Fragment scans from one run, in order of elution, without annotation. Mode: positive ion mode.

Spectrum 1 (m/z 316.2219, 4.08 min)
100.1085 (100), 217.1271 (25), 299.1778 (14), 298.3365 (10), 117.1429 (8), 118.1354 (7)

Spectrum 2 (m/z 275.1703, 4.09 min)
240.1292 (100), 140.1414 (69), 222.1188 (66), 194.1245 (65), 171.1125 (59), 186.1189 (42), 258.1401 (41), 106.8859 (40), 212.1356 (37), 257.1548 (28), 160.0422 (25), 199.0049 (25), 167.0676 (24), 168.9807 (24)

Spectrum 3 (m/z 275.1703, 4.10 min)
59.0547 (100), 258.1146 (75), 257.1678 (28), 240.1640 (16), 239.2633 (8), 185.0546 (8), 217.1765 (6), 229.1884 (5), 213.0607 (3)

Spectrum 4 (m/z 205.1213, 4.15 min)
187.1768 (100), 149.0566 (64), 163.1762 (30), 188.0046 (27), 177.1522 (26), 170.0581 (15), 147.0980 (10), 161.0405 (10), 109.0620 (8), 175.2012 (4), 190.1052 (4), 145.0516 (4), 158.0667 (3), 121.1399 (3)

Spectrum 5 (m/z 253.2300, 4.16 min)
235.0986 (100), 236.1431 (16), 195.0964 (12), 217.1037 (9), 123.0525 (7), 193.1105 (7), 207.2309 (7), 180.1766 (6), 211.1045 (5), 140.0428 (5), 233.1270 (5), 179.1536 (4)

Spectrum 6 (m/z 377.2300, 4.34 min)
359.3169 (100), 360.2792 (36), 319.2687 (24), 303.2488 (21), 342.1624 (20), 213.0799 (18), 368.3024 (16), 332.9154 (16), 341.2586 (15), 255.1421 (14), 323.8574 (14), 271.1772 (13), 236.0677 (12), 345.2659 (11)

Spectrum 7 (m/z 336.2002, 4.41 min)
318.2171 (100), 319.2014 (97), 123.0895 (62), 301.2155 (52), 115.0848 (38), 291.2196 (31), 169.1621 (21), 251.1520 (18), 295.1434 (16), 99.0968 (14), 261.2463 (13), 278.1922 (12), 300.0596 (12), 97.1194 (12)

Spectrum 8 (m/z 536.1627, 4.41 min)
299.0599 (100), 281.0495 (61), 149.0439 (51), 415.0339 (45), 344.9742 (20), 359.0263 (15), 167.0544 (14), 221.0828 (10), 223.0621 (10), 341.0157 (8), 239.0934 (7), 326.9636 (5), 225.0412 (4), 147.0647 (3)

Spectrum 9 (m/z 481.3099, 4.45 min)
472.8116 (100), 369.2198 (46), 463.2970 (46), 405.1819 (45), 387.3286 (41), 157.0047 (26), 473.4496 (19), 423.3363 (16), 464.2153 (11), 421.3144 (10), 215.1307 (9), 353.3494 (8), 123.0278 (7), 445.4160 (6)

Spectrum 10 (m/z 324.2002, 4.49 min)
150.0541 (100), 140.1424 (74), 263.1550 (40), 267.1156 (37)

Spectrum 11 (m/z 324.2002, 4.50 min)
306.2110 (100), 307.2034 (65), 289.2323 (34), 264.0942 (34), 267.3268 (30), 266.1207 (29), 294.2419 (22), 246.7363 (18), 208.2296 (15), 193.1678 (14), 278.3022 (13), 150.0852 (13), 281.9556 (12), 251.1737 (12)

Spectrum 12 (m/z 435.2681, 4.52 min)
98.9836 (100), 210.9489 (16), 246.2120 (7), 408.4553 (7), 424.4248 (6), 303.9084 (6), 414.7664 (6), 206.9176 (6), 103.0542 (6), 335.9345 (5)

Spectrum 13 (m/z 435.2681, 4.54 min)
417.3414 (100), 323.0248 (44), 418.3448 (24), 426.5236 (22), 303.1611 (19), 187.1156 (18), 361.2878 (16), 320.9891 (15), 325.0337 (14), 375.2963 (12), 391.2052 (11), 366.1985 (11), 329.1793 (11), 271.2029 (11)

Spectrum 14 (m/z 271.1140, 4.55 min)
197.1093 (100), 253.1543 (64), 225.1622 (57), 113.0357 (41), 156.1276 (37), 139.1028 (30), 171.0682 (30), 137.0386 (24), 235.1461 (11), 123.0771 (10), 254.2438 (9), 239.1674 (8), 153.0726 (7), 211.2102 (7)

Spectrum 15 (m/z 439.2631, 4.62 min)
421.3202 (100), 381.2778 (33), 379.3229 (33), 351.3087 (25), 422.2230 (22), 363.1109 (22), 383.2383 (18), 307.3129 (14), 327.2114 (13), 251.1970 (10), 293.2574 (10), 365.2701 (10), 393.3897 (10), 354.2164 (9)

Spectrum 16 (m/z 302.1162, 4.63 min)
285.1885 (100), 267.2197 (33), 239.1548 (26), 284.1849 (22), 227.1880 (9), 257.2868 (8), 226.1559 (7), 243.2957 (7), 125.1564 (7), 214.2169 (6), 256.2685 (5), 184.2172 (5), 199.2316 (5), 202.2606 (5)

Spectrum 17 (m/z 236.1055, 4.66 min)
159.0568 (100), 219.1746 (12), 138.1083 (10), 218.1732 (9), 173.0270 (4)

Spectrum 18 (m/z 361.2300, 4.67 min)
287.1144 (100), 343.2279 (53), 344.2164 (41), 213.1263 (35), 255.1576 (28), 269.1812 (22), 197.1538 (14), 229.0972 (12), 137.0545 (12), 301.1428 (12), 271.0697 (12), 329.3680 (11), 155.0394 (11), 325.3272 (9)

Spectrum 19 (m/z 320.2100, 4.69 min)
303.2016 (100), 302.3366 (82), 285.1541 (51), 185.2174 (36), 113.1524 (27), 139.1680 (17), 235.1765 (17), 123.0027 (16), 245.2076 (12), 127.1311 (12), 275.0534 (12), 257.3128 (11), 274.2962 (10), 187.1597 (9)

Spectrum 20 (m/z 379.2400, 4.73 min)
361.2232 (100), 362.1664 (31), 319.2846 (31), 343.4070 (20), 321.3885 (16), 370.6876 (13), 347.2313 (12), 291.2093 (12), 305.1983 (11), 267.2955 (11), 344.2583 (8), 351.1603 (7), 326.3244 (6), 257.1840 (6)

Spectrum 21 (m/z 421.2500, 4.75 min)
292.1039 (100), 403.3120 (88), 291.1254 (67), 412.4051 (60), 363.1894 (28), 404.1813 (27), 347.2512 (24), 333.2298 (13), 361.2984 (12), 377.2895 (12), 279.7632 (10), 273.1128 (7), 389.3003 (7), 303.3237 (7)

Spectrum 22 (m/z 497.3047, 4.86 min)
479.2966 (100), 421.2716 (66), 439.2906 (59), 437.2715 (41), 488.5608 (36), 423.2953 (24), 403.3387 (20), 409.3552 (18), 453.3450 (14), 309.2543 (13), 383.3246 (13), 349.2190 (13), 367.2526 (13), 480.2288 (12)

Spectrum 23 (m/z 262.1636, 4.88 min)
245.1239 (100), 227.1740 (51), 244.1197 (51), 217.2134 (16), 127.1104 (11), 188.0526 (11), 185.1868 (11), 211.1165 (6), 115.0998 (6), 216.2195 (6), 155.1964 (6), 199.1492 (5), 167.1662 (5), 139.1489 (5)

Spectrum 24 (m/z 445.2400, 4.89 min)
429.0865 (100), 371.1949 (30), 195.0273 (22), 253.1077 (19), 311.1860 (12), 181.0304 (11), 313.1673 (10), 428.4177 (7), 341.0175 (5), 239.0718 (5), 136.9476 (4), 427.3307 (4), 197.0260 (3)

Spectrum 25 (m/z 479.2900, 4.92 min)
461.2683 (100), 462.2162 (55), 421.2696 (46), 419.1659 (32), 403.2880 (24), 385.2666 (20), 331.1799 (16), 359.2720 (16), 405.3221 (14), 444.3290 (13), 273.1160 (12), 470.5431 (12), 443.5251 (11), 391.2538 (10)

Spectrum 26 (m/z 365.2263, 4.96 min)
347.1290 (100), 307.2331 (28), 305.1618 (19), 329.2555 (15), 291.1288 (14), 348.1060 (14), 303.2172 (11), 277.2465 (9), 319.1818 (9), 289.2638 (9), 269.0927 (7), 301.1780 (7), 322.0531 (7), 183.1109 (6)

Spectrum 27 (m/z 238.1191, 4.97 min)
156.1324 (100), 180.0803 (30), 220.0980 (15), 219.1476 (5)

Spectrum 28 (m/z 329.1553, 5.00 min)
255.2013 (100), 197.1199 (66), 269.2257 (28), 183.0737 (26), 311.2319 (23), 137.0216 (21), 209.0873 (16), 181.2076 (15), 139.0800 (9), 123.0450 (7), 138.0876 (6), 239.1686 (5), 195.1398 (5), 253.0436 (5)

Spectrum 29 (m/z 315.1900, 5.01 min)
117.0153 (100), 297.1993 (58), 193.1672 (17), 241.1814 (13), 183.1971 (10), 269.2891 (9), 259.1903 (8), 298.2939 (8), 121.0558 (7), 255.2661 (7), 195.2088 (7), 140.1384 (6), 185.0678 (5), 267.2644 (5)

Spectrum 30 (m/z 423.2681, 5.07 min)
347.1991 (100), 365.1983 (56), 405.2557 (30), 363.1319 (17), 329.0484 (15), 349.2736 (9), 295.1324 (8), 335.1866 (7), 323.3407 (7), 311.2687 (7), 414.2078 (6), 263.0399 (6), 379.1424 (6), 215.1029 (6)

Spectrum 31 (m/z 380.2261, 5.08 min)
363.2837 (100), 321.1764 (39), 323.1983 (30), 307.2324 (26), 346.4232 (17), 364.2703 (17), 293.2723 (14), 209.0557 (12), 335.3651 (11), 233.1914 (10), 345.3863 (10), 249.3021 (9), 267.1773 (9), 349.2407 (9)

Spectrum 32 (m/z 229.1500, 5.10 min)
96.0594 (100), 156.0600 (69), 211.0751 (56), 169.0642 (29), 183.1420 (29), 155.0985 (18), 201.1458 (13), 193.1560 (10), 123.0709 (9), 140.0859 (6), 168.1657 (5), 138.1440 (5), 137.1035 (4), 184.0562 (4)

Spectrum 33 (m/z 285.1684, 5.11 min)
267.1968 (100), 239.1978 (32), 123.1013 (14), 268.1727 (13), 225.1500 (11), 197.2104 (11), 227.1774 (10), 167.0980 (9), 211.1682 (7), 249.2224 (7), 221.1766 (7), 241.2291 (6), 257.2138 (5), 243.2112 (5)

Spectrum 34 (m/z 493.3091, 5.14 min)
475.2833 (100), 435.3130 (73), 419.2971 (34), 433.3503 (30), 271.1499 (27), 405.2389 (25), 449.2224 (23), 285.1922 (22), 459.4135 (21), 447.4777 (19), 485.0077 (18), 361.3457 (18), 365.3275 (16), 457.3784 (16)

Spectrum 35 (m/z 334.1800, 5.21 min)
317.1467 (100), 316.1824 (79), 113.1345 (20), 171.1204 (17), 115.0821 (17), 299.1988 (16), 97.1150 (16), 169.0217 (15), 257.1578 (15), 271.1365 (12), 100.9995 (12), 109.0564 (12), 99.0482 (11), 204.1635 (10)

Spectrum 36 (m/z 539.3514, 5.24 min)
522.2054 (100), 463.2504 (60), 215.0396 (47), 445.2479 (47), 506.2660 (44), 521.4230 (31), 481.2925 (22), 181.0804 (22), 427.2346 (12), 409.2262 (10), 284.0940 (10), 123.0221 (9), 411.3794 (7), 157.0391 (6)

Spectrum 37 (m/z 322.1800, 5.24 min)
304.1839 (100), 156.1363 (76), 220.1060 (49), 113.0590 (45), 140.1428 (39), 181.8290 (35), 249.0645 (33), 173.9521 (32), 96.0581 (29)

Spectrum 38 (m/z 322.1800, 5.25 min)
304.1698 (100), 305.2108 (44), 287.1745 (36), 264.2028 (16), 258.3239 (15), 193.1448 (14), 265.2506 (11), 277.2122 (10), 285.7833 (9), 262.2385 (8), 276.2833 (7), 260.2619 (7), 184.1439 (7), 280.1680 (7)

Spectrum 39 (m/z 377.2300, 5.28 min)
359.2116 (100), 360.1344 (31), 331.3808 (19), 319.2144 (18), 317.1272 (13), 261.1656 (13), 303.1761 (13), 237.1805 (12), 313.1355 (10), 345.1553 (10), 341.2102 (8), 332.8806 (7), 342.2012 (7), 158.0299 (7)

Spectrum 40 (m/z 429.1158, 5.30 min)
341.0570 (100), 385.1472 (64), 318.9072 (13), 411.2832 (11), 412.3163 (7), 355.2002 (5), 342.0282 (4), 255.0754 (4), 369.2939 (4), 359.0279 (4)

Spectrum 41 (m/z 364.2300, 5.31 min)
346.2495 (100), 347.2128 (61), 113.1522 (22), 99.1383 (19), 290.2893 (17), 123.1205 (17), 115.1283 (15), 329.2289 (13), 304.2339 (12), 157.0527 (11), 319.3172 (10), 97.1278 (10), 322.2565 (10), 262.1003 (10)

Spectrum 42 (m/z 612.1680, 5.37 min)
357.0652 (100), 355.0679 (55), 356.0685 (34), 221.0829 (27), 285.0071 (22), 149.0438 (21), 299.0596 (18), 239.0934 (17), 287.0046 (16), 223.0798 (12), 281.0491 (10), 417.0296 (10), 402.9758 (10), 167.0548 (9)

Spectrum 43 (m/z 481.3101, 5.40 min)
405.2266 (100), 387.2368 (61), 423.2954 (46), 463.2967 (33), 369.2188 (31), 157.0104 (19), 464.3226 (12), 215.0367 (11), 353.3460 (9), 472.8417 (8), 421.2780 (8), 123.1186 (7), 181.2040 (6), 462.5382 (5)

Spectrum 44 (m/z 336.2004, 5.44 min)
318.2506 (100), 319.1658 (75), 301.1887 (21), 273.1935 (16), 115.0189 (14), 300.3512 (14), 308.0852 (14), 262.1603 (13), 140.1047 (12), 99.1109 (12), 276.1267 (11), 123.0989 (10), 113.0591 (10), 97.0569 (9)

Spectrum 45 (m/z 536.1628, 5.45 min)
299.0600 (100), 281.0495 (62), 149.0440 (52), 415.0341 (50), 344.9742 (21), 359.0265 (16), 167.0544 (13), 221.0830 (11), 223.0621 (10), 341.0154 (8), 239.0935 (7), 326.9633 (4), 225.0419 (4), 147.0647 (3)

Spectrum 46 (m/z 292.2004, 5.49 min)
292.2027 (100), 274.1701 (73), 275.1300 (51), 209.1164 (35), 250.1667 (8), 264.0854 (8), 256.1973 (8), 169.0829 (7), 273.1790 (6), 131.1042 (6), 218.1427 (6), 113.0608 (5), 232.2104 (5), 229.1967 (5)

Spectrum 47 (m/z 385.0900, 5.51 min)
367.2792 (100), 311.1905 (70), 325.1311 (62), 253.1280 (62), 255.1375 (61), 137.1280 (23), 368.3373 (23), 237.1234 (22), 181.1436 (22), 297.2368 (22), 197.0785 (22), 195.0438 (21), 183.0646 (21), 327.1870 (17)

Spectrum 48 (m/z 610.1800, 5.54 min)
355.0677 (100), 285.0079 (46), 221.0829 (34), 299.0599 (28), 149.0440 (25), 239.0934 (22), 281.0495 (17), 400.9821 (14), 418.9930 (11), 415.0340 (10), 344.9742 (8), 266.9971 (7), 167.0546 (7), 184.0721 (5)

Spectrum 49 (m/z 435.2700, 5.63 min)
417.2154 (100), 377.2917 (31), 418.2472 (26), 399.3545 (26), 322.9701 (24), 375.2168 (20), 324.9787 (18), 320.9901 (13), 329.2235 (12), 361.3066 (11), 359.2254 (8), 389.2993 (8), 427.3123 (8), 347.2391 (8)

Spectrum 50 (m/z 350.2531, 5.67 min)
292.2193 (100), 332.1888 (98), 333.2627 (40), 315.2227 (14), 287.2428 (12), 314.1942 (11), 322.3056 (10), 290.2106 (9), 318.2131 (9), 304.2173 (8), 293.1216 (8), 273.1955 (8), 113.1474 (7), 123.1148 (6)

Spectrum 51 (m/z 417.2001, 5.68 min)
399.2664 (100), 329.2883 (64), 400.3220 (41), 255.1394 (23), 381.2387 (20), 359.2119 (19), 398.3179 (17), 357.2207 (16), 265.2038 (16), 343.3046 (15), 269.2112 (13), 287.1935 (12), 382.2957 (12), 197.1316 (11)

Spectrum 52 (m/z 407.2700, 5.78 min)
305.1459 (100), 304.1473 (72), 389.2260 (60), 390.2826 (17), 349.2511 (11), 361.2609 (8), 347.1557 (7), 323.2315 (6), 388.3902 (6), 319.2519 (5), 371.0877 (5), 372.3165 (5), 293.1616 (5), 320.2051 (5)

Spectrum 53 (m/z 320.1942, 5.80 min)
302.2512 (100), 303.2411 (67), 273.3381 (51), 237.1446 (44), 272.2553 (44), 246.1602 (18), 227.1957 (13), 99.0952 (12), 157.1674 (11), 301.3409 (10), 236.2995 (7), 285.2917 (7), 195.1658 (7), 200.2067 (5)

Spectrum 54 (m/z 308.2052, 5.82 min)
290.1858 (100), 291.1912 (34), 248.1282 (12), 262.0634 (12), 164.1299 (10), 272.2288 (8), 276.1613 (6), 138.1794 (6), 250.2098 (6), 264.1918 (6), 180.1842 (6), 252.2349 (6), 119.1079 (6), 220.2701 (5)

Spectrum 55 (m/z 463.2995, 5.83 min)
446.2562 (100), 445.3810 (36), 405.3423 (22), 171.2092 (8), 427.4626 (6), 387.3083 (6), 403.1927 (6), 271.1310 (5), 418.6570 (4), 305.3051 (4), 444.5012 (4), 389.2852 (3), 369.3054 (3), 285.1591 (3)

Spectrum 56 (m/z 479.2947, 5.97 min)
140.1421 (100), 206.9924 (80), 109.1005 (77), 419.2372 (62), 170.1530 (56), 123.0791 (55), 432.2459 (54), 258.1693 (46), 121.1013 (46), 102.1273 (41), 396.2699 (41), 105.0389 (37), 102.0915 (36), 471.1872 (34)

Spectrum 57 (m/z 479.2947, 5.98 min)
461.3209 (100), 421.3407 (54), 462.2431 (33), 403.2643 (33), 419.2879 (31), 385.3909 (23), 447.3522 (11), 420.1142 (10), 432.3965 (10), 351.3163 (9), 369.3767 (8), 335.2612 (8), 473.7144 (7), 258.2209 (7)

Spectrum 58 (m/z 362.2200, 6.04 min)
345.1865 (100), 344.2182 (43), 99.0483 (21), 113.1230 (17), 157.0259 (16), 97.0672 (10), 253.2291 (10), 327.2527 (10), 123.0482 (9), 295.3189 (9), 111.1056 (8), 299.0912 (8), 343.3806 (7), 215.1847 (7)

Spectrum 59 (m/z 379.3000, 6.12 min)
334.2157 (100), 88.1010 (62), 292.2394 (29), 361.2075 (18), 362.2090 (8), 293.2479 (4), 320.3261 (4), 335.1776 (4), 319.2795 (3)

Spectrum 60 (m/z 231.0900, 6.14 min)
231.0915 (100), 149.0588 (3), 175.0744 (3), 203.1053 (3), 203.0691 (2), 175.1105 (2), 202.0851 (2), 189.0900 (2), 105.0328 (1), 147.0795 (1), 171.0558 (1), 213.0896 (1), 185.0585 (1), 185.0950 (1)

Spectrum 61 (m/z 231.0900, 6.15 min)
213.1414 (100), 203.1169 (55), 189.1865 (42), 175.1591 (33), 214.1037 (29), 185.2198 (23), 187.1874 (17), 105.1431 (13), 139.0848 (9), 149.1917 (9), 171.1901 (7), 173.1377 (6), 109.1486 (6), 199.2181 (5)

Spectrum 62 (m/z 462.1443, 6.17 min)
445.1581 (100), 444.4124 (17), 171.0786 (14), 427.2178 (4), 446.0694 (3), 443.2509 (3)

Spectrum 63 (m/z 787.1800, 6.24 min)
184.0722 (100), 207.9970 (20), 602.5164 (18), 209.0429 (12), 193.0492 (12), 191.0323 (8), 364.3587 (7), 530.5403 (7), 187.0296 (6), 426.4869 (6), 748.9046 (6), 462.4113 (6), 128.9001 (6), 251.1938 (6)

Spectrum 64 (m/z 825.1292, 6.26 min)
385.0896 (100), 193.0484 (23), 429.1156 (18), 237.0743 (8), 781.1022 (6), 149.0224 (4), 415.0309 (4), 825.1285 (4)

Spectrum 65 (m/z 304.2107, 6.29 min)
286.1871 (100), 211.0858 (75), 287.1729 (73), 169.0522 (21), 251.2182 (19), 269.2113 (18), 258.2524 (16), 228.1375 (16), 246.1217 (15), 245.0724 (13), 248.1804 (11), 237.0628 (10), 139.1806 (9), 260.0940 (9)

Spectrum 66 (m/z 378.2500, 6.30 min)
360.2257 (100), 292.2002 (48), 332.2314 (7)

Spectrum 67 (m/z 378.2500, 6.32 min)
292.2150 (100), 360.2216 (82), 361.1641 (37), 293.1184 (3), 332.3309 (3)

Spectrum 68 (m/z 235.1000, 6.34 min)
217.0846 (100), 119.0484 (39), 217.1217 (26), 189.0898 (12), 149.0588 (8), 217.1575 (6), 105.0329 (6), 189.1271 (6), 175.1109 (5), 161.0586 (5), 193.1214 (5), 113.0589 (4), 177.1266 (4), 135.0795 (4)

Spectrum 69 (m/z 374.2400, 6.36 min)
357.2417 (100), 358.1082 (90), 356.2841 (82), 291.2180 (79), 339.2294 (22), 318.2463 (16), 311.1410 (15), 355.3063 (14), 300.2443 (12), 207.1569 (11), 314.2839 (10), 297.2658 (9), 329.2276 (9), 289.2075 (9)

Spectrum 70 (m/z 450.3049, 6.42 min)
392.3316 (100), 391.3783 (24), 432.3241 (18), 433.2910 (10), 363.2881 (6), 415.3016 (4), 292.3213 (4), 374.3677 (4), 390.4145 (3), 434.1863 (3)

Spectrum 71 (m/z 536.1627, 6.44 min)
299.0598 (100), 149.0439 (64), 281.0493 (63), 344.9739 (31), 415.0336 (20), 167.0543 (18), 359.0260 (14), 221.0826 (11), 223.0622 (9), 225.0416 (9), 341.0150 (8), 239.0932 (7), 326.9632 (7), 147.0647 (4)

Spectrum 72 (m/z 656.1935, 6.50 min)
621.2568 (100), 638.3838 (78), 639.3770 (71), 612.4753 (13), 226.1289 (11), 598.3753 (10), 603.4083 (10), 622.5021 (9), 567.3823 (8), 571.3488 (8), 581.7023 (8), 580.3866 (8), 637.5082 (7), 249.2249 (7)

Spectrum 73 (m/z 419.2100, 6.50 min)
374.2408 (100), 117.0692 (23), 317.1956 (12), 203.1358 (7), 197.0792 (6), 253.1512 (6), 126.0247 (5), 327.6612 (5), 123.0400 (5), 307.6701 (5), 189.1500 (5), 268.2873 (5), 158.0065 (5), 399.4104 (5)

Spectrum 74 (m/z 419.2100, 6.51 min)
374.3071 (100), 401.3013 (57), 317.3304 (20), 297.1958 (11), 275.2822 (11), 402.3158 (11), 391.3883 (9), 383.2240 (7), 359.3156 (7), 373.2551 (7), 361.4006 (5), 117.0302 (5), 293.3285 (4), 221.2620 (4)

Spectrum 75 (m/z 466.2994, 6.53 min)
449.2648 (100), 448.3203 (88), 408.2597 (49), 419.3268 (41), 392.3216 (15), 365.3521 (15), 393.4131 (13), 466.2925 (11), 420.2312 (9), 381.2144 (9), 364.4015 (9), 431.2259 (8), 379.3902 (8), 430.4224 (5)

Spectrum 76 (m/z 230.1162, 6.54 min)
212.1873 (100), 213.1478 (86), 195.2337 (14), 177.2126 (9), 202.1140 (7), 174.0830 (6), 214.0068 (6), 170.1786 (5), 176.1489 (4), 184.2018 (4), 196.2385 (4), 202.9393 (4)

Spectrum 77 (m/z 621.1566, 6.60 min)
577.2279 (100), 193.0490 (16), 577.9395 (7), 148.9907 (3)

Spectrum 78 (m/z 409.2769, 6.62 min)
362.2369 (100), 261.1537 (72), 293.2033 (55), 292.1984 (41), 260.1500 (29), 333.2345 (26), 361.2308 (19), 291.1922 (9), 140.1423 (9), 373.2299 (8), 335.1806 (6), 349.1982 (5), 337.1918 (5), 332.2319 (4)

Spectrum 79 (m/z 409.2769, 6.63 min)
392.2544 (100), 293.1850 (57), 292.1998 (46), 333.2530 (18), 391.3577 (15), 361.2514 (10), 332.3461 (8), 360.2359 (4), 349.2771 (3)

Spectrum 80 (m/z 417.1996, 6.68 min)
399.3319 (100), 400.2690 (36), 372.2251 (33), 357.2342 (23), 265.2082 (21), 343.2756 (19), 361.2464 (14), 375.1535 (13), 314.1424 (13), 382.3135 (13), 381.4587 (12), 313.1533 (11), 385.2907 (11), 359.1058 (11)

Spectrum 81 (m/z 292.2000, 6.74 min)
274.1801 (100), 275.1678 (57), 209.1779 (36), 215.1817 (36), 273.3137 (14), 234.1334 (13), 248.2392 (12), 257.2218 (11), 260.2194 (10), 264.2232 (9), 246.1932 (9), 218.2162 (8), 256.2244 (7), 233.1948 (7)

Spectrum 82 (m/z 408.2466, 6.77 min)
292.2163 (100), 332.2520 (27), 360.2733 (13), 361.2431 (5), 292.8272 (5), 390.2828 (3)

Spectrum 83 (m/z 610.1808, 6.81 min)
355.0675 (100), 285.0078 (96), 221.0828 (53), 299.0598 (49), 149.0439 (45), 239.0932 (33), 281.0494 (28), 400.9821 (23), 418.9928 (17), 344.9739 (14), 266.9971 (12), 167.0545 (11), 415.0343 (8), 225.0414 (7)

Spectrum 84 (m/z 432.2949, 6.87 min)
415.2401 (100), 414.2578 (37), 387.1704 (32), 320.8635 (25), 322.9211 (16), 344.1275 (15), 369.2883 (13), 397.3249 (11), 372.2517 (9), 343.1008 (8), 312.1738 (7), 210.9825 (6), 358.3886 (6), 355.1241 (5)

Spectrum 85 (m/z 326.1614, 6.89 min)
308.1859 (100), 219.0548 (57), 243.0652 (53), 309.1282 (36), 298.1225 (17), 294.3120 (13), 265.9800 (12), 252.2748 (12), 183.1399 (9), 253.2563 (7), 268.2198 (7), 223.1690 (7), 290.1602 (7), 267.1914 (7)

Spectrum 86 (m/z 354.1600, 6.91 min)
336.2094 (100), 337.2635 (31), 266.9667 (25), 335.3606 (21), 318.2693 (17), 295.1743 (11), 319.2567 (10), 308.1473 (10), 294.1234 (10), 309.1641 (9), 296.2434 (9), 222.1446 (8), 280.1724 (7), 298.1869 (7)

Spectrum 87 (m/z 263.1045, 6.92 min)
245.1759 (100), 149.0437 (56), 235.1894 (37), 185.0561 (35), 132.1341 (32), 189.0795 (25), 217.1282 (23), 113.0414 (17), 203.1561 (10), 141.0742 (9), 227.1740 (9), 205.1806 (9), 246.0141 (8), 221.2434 (7)

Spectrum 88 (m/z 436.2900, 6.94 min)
418.2847 (100), 373.2662 (32), 419.2197 (22), 378.2779 (13), 376.2463 (9), 391.4095 (7), 401.3576 (7), 400.3747 (5), 323.0033 (5), 99.1070 (5), 362.3286 (4), 372.3351 (4), 374.0461 (4), 334.2473 (3)

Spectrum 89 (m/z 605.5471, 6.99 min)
605.5536 (100), 265.2369 (28), 587.5184 (11), 267.2842 (9), 531.5961 (6), 247.1660 (6), 321.3041 (5), 588.2960 (4), 475.3309 (4), 545.3668 (4), 249.2313 (3), 586.6587 (3), 547.3484 (3), 570.3118 (2)

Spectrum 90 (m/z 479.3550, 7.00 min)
292.2001 (100), 392.2507 (14), 102.1273 (7), 376.2573 (5), 140.1422 (4), 109.1005 (4), 95.0848 (4), 123.1163 (3)

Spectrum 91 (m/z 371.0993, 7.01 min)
326.1607 (100), 285.0080 (94), 354.1559 (38), 105.0331 (24), 255.1190 (16), 355.0665 (15), 266.9974 (15), 123.0409 (14), 119.0484 (9), 255.1550 (9), 299.0607 (8), 149.0446 (8), 140.1059 (8), 281.0482 (6)

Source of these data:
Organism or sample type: Homo sapiens
Mass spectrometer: LTQ Orbitrap Velos
Sample: material: primary human airway epithelial cells; method: lipidomics, positive mode, LC-MS/MS, LTQ Orbitrap Velos; treatment: icMERS-CoV infection; extract: MPLEx chloroform/methanol, lipid phase; time: 48 h
Study: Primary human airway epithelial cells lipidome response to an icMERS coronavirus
